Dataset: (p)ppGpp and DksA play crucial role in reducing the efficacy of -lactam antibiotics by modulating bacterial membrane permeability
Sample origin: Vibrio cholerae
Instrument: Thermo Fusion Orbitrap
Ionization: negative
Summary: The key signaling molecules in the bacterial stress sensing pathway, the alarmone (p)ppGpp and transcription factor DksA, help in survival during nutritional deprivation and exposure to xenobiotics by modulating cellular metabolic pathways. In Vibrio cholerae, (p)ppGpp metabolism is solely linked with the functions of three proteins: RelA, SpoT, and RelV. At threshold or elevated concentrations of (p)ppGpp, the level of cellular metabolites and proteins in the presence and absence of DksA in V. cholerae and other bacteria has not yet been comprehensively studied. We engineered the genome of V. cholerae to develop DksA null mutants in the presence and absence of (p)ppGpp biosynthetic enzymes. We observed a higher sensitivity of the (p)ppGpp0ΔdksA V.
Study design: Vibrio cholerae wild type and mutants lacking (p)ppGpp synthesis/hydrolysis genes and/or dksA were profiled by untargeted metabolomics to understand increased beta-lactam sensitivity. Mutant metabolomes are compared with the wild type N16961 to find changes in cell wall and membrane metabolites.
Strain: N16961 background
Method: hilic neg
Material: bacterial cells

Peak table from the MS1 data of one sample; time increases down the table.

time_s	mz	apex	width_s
145	164.9538	2.2e4	12
145	103.0399	1.7e4	14
145	336.9516	1.4e4	14
145	311.0986	1.2e4	14
145	125.0009	1.2e4	11
145	201.0381	1.1e4	9
145	444.9827	1.1e4	11
145	217.0343	9.1e3	27
145	394.9222	7.2e3	21
145	650.6988	4.6e3	11
147	243.9681	3.6e4	11
147	360.9982	2.9e4	30
147	221.0667	2.8e4	37
147	171.9469	2.7e4	20
147	281.0878	2.1e4	34
147	146.9829	1.9e4	12
147	352.9717	1.9e4	27
147	283.0398	1.7e4	27
147	371.0500	1.4e4	11
147	225.0630	1.2e4	12
147	171.0274	1.2e4	9
147	403.9041	1.2e4	12
147	405.9010	1.0e4	19
147	312.8196	9.6e3	11
147	247.0450	8.8e3	11
147	195.0874	8.0e3	20
147	310.8223	7.4e3	9
147	148.9800	6.8e3	11
147	279.0968	6.7e3	14
147	263.8896	6.1e3	27
147	502.8341	5.6e3	23
147	118.9694	5.0e3	23
149	231.0446	3.0e4	16
149	244.0595	2.5e4	30
149	356.1213	2.4e4	11
149	219.0875	2.3e4	16
149	189.9759	6.8e3	9
149	123.9019	6.1e3	32
149	308.0623	6.0e3	25
149	236.9714	5.4e3	32
150	215.1402	4.3e4	9
150	245.0663	4.1e4	30
150	162.0420	2.1e4	9
150	176.0022	1.3e4	7
150	185.0568	1.3e4	16
150	325.0656	1.0e4	25
150	132.0123	8.8e3	16
150	420.0719	8.4e3	7
150	426.9042	8.0e3	21
150	134.8660	6.6e3	41
150	124.0402	5.8e3	23
150	402.0808	5.2e3	7
150	291.0722	5.1e3	12
152	286.1774	4.7e4	12
152	390.9276	2.8e4	27
152	267.0724	1.5e4	30
152	311.0498	1.1e4	21
152	245.0692	9.2e3	21
152	374.9537	8.8e3	21
152	322.1540	8.5e3	11
152	192.0527	7.1e3	21
152	293.0033	5.6e3	19
152	136.9967	5.0e3	32
154	304.0869	3.9e4	30
154	322.9886	2.0e4	27
154	112.0515	1.6e4	27
154	354.9688	1.5e4	27
154	487.1319	1.3e4	23
154	380.1043	1.2e4	18
154	348.2756	9.4e3	9
154	410.9855	8.8e3	14
154	317.9983	7.3e3	21
154	300.8692	6.8e3	20
154	416.9694	5.6e3	14
156	421.9586	3.5e4	16
156	280.0364	2.8e4	27
156	324.9865	2.2e4	27
156	91.0035	1.8e4	20
156	466.8573	1.0e4	21
156	499.8856	9.7e3	16
156	140.0352	9.5e3	35
156	384.0026	9.2e3	23
156	569.8236	8.8e3	14
156	573.8182	8.1e3	18
156	428.9014	7.1e3	23
156	481.9143	6.3e3	12
156	523.1087	6.2e3	18
156	407.9817	5.8e3	11
156	500.8368	4.6e3	20
157	218.9927	4.1e4	30
157	210.9608	3.4e4	28
157	151.0260	1.6e4	5
157	292.9255	1.5e4	28
157	202.9874	1.4e4	35
157	436.9320	1.4e4	23
157	332.0520	1.4e4	14
157	328.0788	1.2e4	25
157	425.0009	1.1e4	21
157	278.9811	1.0e4	20
157	282.0331	9.6e3	27
157	235.9828	8.8e3	28
157	135.0117	8.5e3	25
157	405.9847	7.4e3	19
157	402.9538	7.1e3	16
157	243.0152	6.5e3	18
157	404.3101	5.5e3	14
157	592.0955	5.3e3	7
157	525.0881	5.1e3	12
159	110.0246	2.5e4	30
159	372.0705	2.2e4	16
159	497.8882	2.1e4	18
159	358.0547	2.0e4	12
159	495.8911	2.0e4	18
159	434.9350	1.7e4	16
159	571.8212	1.3e4	20
159	400.9563	1.2e4	21
159	490.9894	1.2e4	25
159	203.0187	9.9e3	27
159	405.0788	9.0e3	14
159	645.7534	8.6e3	21
159	302.9542	7.8e3	16
159	385.9997	7.3e3	11
159	564.9220	7.1e3	21
159	479.9170	7.1e3	16
159	294.9226	7.1e3	9
159	377.0841	5.3e3	9
159	555.8468	5.2e3	11
159	294.0501	5.0e3	9
161	307.0614	3.1e4	27
161	325.0984	3.0e4	46
161	318.9921	2.1e4	27
161	417.0568	1.7e4	25
161	135.9709	1.6e4	172
161	347.0734	1.4e4	16
161	161.0090	1.3e4	28
161	133.0141	1.3e4	21
161	414.9720	9.1e3	23
161	492.9872	6.3e3	14
161	456.8910	5.3e3	7
161	599.0205	4.9e3	14
161	541.1901	4.7e3	14
163	103.0035	2.7e4	27
163	392.9248	2.5e4	27
163	316.1879	2.2e4	20
163	464.8600	1.0e4	21
163	301.0211	7.0e3	23
163	432.7589	6.9e3	16
163	566.9195	6.8e3	18
163	108.0215	6.6e3	71
163	279.0978	6.5e3	11
163	408.0565	5.6e3	16
163	376.9507	5.4e3	21
163	254.9679	5.0e3	14
164	305.0671	1.9e4	14
164	153.0304	7.7e3	25
164	141.0920	7.5e3	243
166	197.0092	4.8e4	9
166	357.2145	4.7e4	11
166	99.0086	4.6e4	7
166	272.1618	3.6e4	9
166	199.0378	3.5e4	9
166	387.2251	2.1e4	7
166	362.1723	1.7e4	7
166	88.0402	1.7e4	11
166	326.2087	9.2e3	20
168	103.0399	4.9e4	7
168	262.0392	4.9e4	5
168	392.1830	4.6e4	7
168	304.1516	4.5e4	7
168	327.0948	4.2e4	7
168	261.1247	4.1e4	7
168	301.1519	3.6e4	7
168	357.0011	3.3e4	7
168	171.0662	3.3e4	9
168	332.1829	3.2e4	7
168	132.0301	3.2e4	5
168	113.0242	3.1e4	51
168	242.0437	3.0e4	7
168	485.2730	2.8e4	7
168	74.0245	2.8e4	9
168	444.2466	2.7e4	7
168	127.0399	2.7e4	12
168	199.0725	2.6e4	7
168	144.0301	2.5e4	7
168	192.0336	2.3e4	7
168	102.0195	1.9e4	9
168	228.0515	1.8e4	7
168	143.0349	1.8e4	7
168	443.2513	1.7e4	7
168	142.0508	1.7e4	11
168	406.1986	1.6e4	7
168	88.0038	1.6e4	11
168	173.0455	1.5e4	7
168	189.0404	1.4e4	7
168	99.0450	1.4e4	11
168	375.1888	1.4e4	9
168	500.2728	1.2e4	7
168	147.0298	1.2e4	7
168	126.0195	1.1e4	18
168	130.0508	1.0e4	18
168	144.0665	8.9e3	18
168	156.0665	8.7e3	27
168	175.0611	8.5e3	21
168	127.0763	7.4e3	37
168	169.8771	6.7e3	73
170	345.1781	4.8e4	9
170	163.0611	3.0e4	20
170	314.1724	2.8e4	12
170	332.1617	2.7e4	7
170	355.0884	2.4e4	7
170	191.0561	2.3e4	11
170	185.0567	2.3e4	9
170	457.2670	2.1e4	7
170	203.1037	2.1e4	20
170	429.2357	2.0e4	11
170	165.0225	2.0e4	7
170	276.1025	1.9e4	7
170	493.2308	1.8e4	7
170	85.0293	1.3e4	28
170	390.1708	1.3e4	9
170	444.1375	1.2e4	9
170	172.0614	1.1e4	11
170	211.0824	9.3e3	27
170	135.0505	8.1e3	20
170	276.9659	7.0e3	9
172	344.1829	4.9e4	12
172	250.9732	3.6e4	12
172	331.1625	2.7e4	12
172	132.9000	2.6e4	20
172	378.1673	2.3e4	11
172	340.0723	2.2e4	7
172	284.1617	2.1e4	12
172	187.0611	1.9e4	9
172	165.0321	1.9e4	12
172	309.0954	1.7e4	11
172	252.9703	1.6e4	11
172	207.0510	1.5e4	21
172	165.0405	1.4e4	16
172	91.0552	1.3e4	7
172	245.0780	1.3e4	14
172	267.1465	1.2e4	12
172	297.2437	1.0e4	43
172	158.9117	9.4e3	35
172	234.9993	8.2e3	12
172	341.1832	7.1e3	12
173	225.0981	4.0e4	20
173	135.9208	3.7e4	11
173	287.0554	3.5e4	9
173	297.1532	2.8e4	39
173	98.9667	2.5e4	21
173	112.8959	2.4e4	12
173	71.0137	2.4e4	25
173	329.0853	2.4e4	11
173	281.0548	2.0e4	9
173	162.0421	1.9e4	12
173	311.0242	1.8e4	9
173	411.1078	1.5e4	21
173	223.0824	1.5e4	25
173	279.2332	1.5e4	37
173	227.0329	1.4e4	16
173	325.0113	1.4e4	12
173	219.0987	1.4e4	12
173	91.0300	1.3e4	44
173	164.0577	1.2e4	16
173	255.0889	1.1e4	25
173	160.9113	9.3e3	34
173	96.0089	9.1e3	140
173	240.7933	7.6e3	7
173	185.0819	7.0e3	43
173	435.1525	6.2e3	25
175	258.7643	4.2e4	11
175	173.0567	3.7e4	14
175	167.0210	3.3e4	9
175	187.0193	3.0e4	20
175	415.2201	2.9e4	16
175	260.7616	2.2e4	9
175	330.6998	2.2e4	7
175	119.9468	1.9e4	7
175	316.7230	1.7e4	7
175	194.9969	1.4e4	14
175	318.7202	1.4e4	7
175	408.6267	1.3e4	7
175	375.1311	1.3e4	28
175	336.6914	1.2e4	7
175	314.7259	1.1e4	7
175	155.0461	1.1e4	11
175	212.0751	9.9e3	34
175	201.0536	9.8e3	7
175	242.7904	9.2e3	7
175	192.0513	9.2e3	12
175	212.0565	9.1e3	18
175	72.9929	8.9e3	28
175	190.0370	8.8e3	50
175	260.1255	8.8e3	18
175	261.0672	8.5e3	27
175	189.0880	7.9e3	11
175	114.9801	7.7e3	18
175	372.9885	6.7e3	119
175	162.9398	6.4e3	11
175	243.0063	5.8e3	27
175	93.0344	5.7e3	41
175	138.8899	5.2e3	16
177	325.1845	4.8e4	41
177	209.0667	4.3e4	20
177	99.0086	3.8e4	11
177	190.9519	3.6e4	9
177	152.9862	2.9e4	11
177	141.9236	2.6e4	158
177	242.9855	2.3e4	35
177	195.0510	2.2e4	21
177	228.9079	1.9e4	7
177	467.2441	1.8e4	50
177	174.9779	1.3e4	9
177	672.3578	1.2e4	16
177	287.1251	1.2e4	14
177	220.0828	1.0e4	9
177	406.9495	8.0e3	183
177	663.4804	7.1e3	9
177	102.0640	6.9e3	23
177	124.0402	5.0e3	21
179	257.0893	2.3e4	30
179	191.1077	2.0e4	126
179	391.2972	1.3e4	11
179	361.1731	1.1e4	18
179	293.0032	7.5e3	39
179	254.9683	6.7e3	28
179	267.2331	6.5e3	25
179	408.9465	5.9e3	14
180	145.0141	3.5e4	16
180	385.1004	2.1e4	9
180	423.0561	2.1e4	9
180	126.0171	1.1e4	37
180	244.9824	9.5e3	43
180	290.1359	7.9e3	18
180	196.0728	6.0e3	12
182	593.1131	1.8e4	43
182	285.2711	5.4e3	18
184	877.1684	4.1e4	11
184	349.0767	3.8e4	46
184	803.2356	2.3e4	9
184	445.1214	1.7e4	16
184	841.1911	1.6e4	11
184	951.1007	1.6e4	12
184	839.2122	1.3e4	12
184	649.0584	1.0e4	9
184	953.1005	9.7e3	9
184	598.1502	9.2e3	14
184	595.1105	8.7e3	11
184	248.1739	8.5e3	62
184	669.0429	8.0e3	41
184	385.0094	7.6e3	44
184	342.0033	5.8e3	25
184	238.0651	5.2e3	16
186	718.9966	2.7e4	41
186	720.9938	2.4e4	43
186	368.0251	2.2e4	48
186	649.0405	2.2e4	46
186	557.1364	1.8e4	46
186	463.0278	1.7e4	46
186	915.1223	1.2e4	11
186	667.0460	1.1e4	43
186	305.0300	1.0e4	9
186	213.1245	9.9e3	25
186	687.0140	9.8e3	46
186	636.1065	8.8e3	11
186	794.9265	8.7e3	43
186	441.9579	7.8e3	46
186	139.9754	7.0e3	153
186	382.8864	6.6e3	167
186	145.0869	4.9e3	16
186	404.0019	4.8e3	43
188	378.9801	4.7e4	50
188	477.1728	3.9e4	34
188	756.9523	2.1e4	41
188	380.9774	9.9e3	48
188	794.9079	9.1e3	44
188	111.0391	7.3e3	21
188	267.0267	5.9e3	12
188	348.9253	5.8e3	99
189	267.0190	1.7e4	14
189	109.0406	1.4e4	217
189	710.0385	7.3e3	44
189	136.9967	7.1e3	96
189	207.1391	6.6e3	67
189	158.1266	5.8e3	181
191	398.9649	2.3e4	48
191	327.0293	2.1e4	46
191	415.9424	9.9e3	48
191	320.0848	8.6e3	19
191	740.9782	6.3e3	34
191	780.9316	5.8e3	27
191	162.9398	5.4e3	21
193	426.9650	1.7e4	39
193	256.7675	1.6e4	23
193	562.8040	1.6e4	28
193	330.6998	1.2e4	21
193	526.8454	1.1e4	25
193	408.9937	9.7e3	37
193	506.9705	8.5e3	35
193	423.0094	7.7e3	43
